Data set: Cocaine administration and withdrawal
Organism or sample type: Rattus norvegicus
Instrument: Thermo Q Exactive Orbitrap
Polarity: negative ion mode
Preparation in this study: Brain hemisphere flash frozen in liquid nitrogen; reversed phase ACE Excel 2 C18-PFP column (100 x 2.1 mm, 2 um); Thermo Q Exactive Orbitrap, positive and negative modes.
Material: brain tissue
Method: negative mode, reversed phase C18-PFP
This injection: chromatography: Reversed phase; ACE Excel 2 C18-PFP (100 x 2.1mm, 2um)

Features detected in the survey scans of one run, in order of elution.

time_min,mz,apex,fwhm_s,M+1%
3.95,436.4,6.4e3,3,-
3.96,680.2,5.3e4,2,-
3.96,907.8,3.5e4,3,-
3.96,544.2,2.5e4,2,15
3.96,636.7,1.2e4,2,-
3.96,991.8,8.5e3,3,-
3.96,629.7,3.0e4,3,-
3.96,787.2,1.9e4,2,17
3.96,980.8,1.9e4,3,46
3.96,834.4,1.2e4,2,-
3.96,838.0,8.8e3,3,33
3.97,731.1,3.5e4,2,10
3.97,265.2,1.4e4,2,25
3.98,242.2,1.5e4,2,-
3.98,670.5,1.1e4,2,-
3.98,783.6,1.0e4,2,-
3.99,274.2,1.4e4,2,19
4.00,895.8,5.6e3,3,-
4.01,444.2,2.2e4,2,18
4.01,897.5,1.0e4,3,-
4.01,647.0,9.7e3,3,-
4.01,298.2,9.5e3,2,-
4.01,862.8,1.8e4,2,28
4.01,930.3,9.2e3,1,53
4.01,896.7,7.5e3,2,-
4.01,849.8,7.3e3,2,-
4.02,333.2,1.2e4,3,25
4.03,930.7,3.4e4,3,15
4.03,791.4,8.9e3,2,-
4.03,730.1,7.0e3,2,-
4.04,766.3,1.3e4,3,-
4.04,697.8,1.1e4,3,-
4.04,974.0,1.1e4,2,-
4.04,767.0,7.0e3,3,-
4.04,574.4,5.7e3,4,-
4.05,442.2,1.9e4,3,43
4.05,794.5,1.3e4,1,-
4.05,780.9,1.1e4,2,-
4.05,776.8,1.0e4,3,-
4.05,941.4,7.0e3,4,-
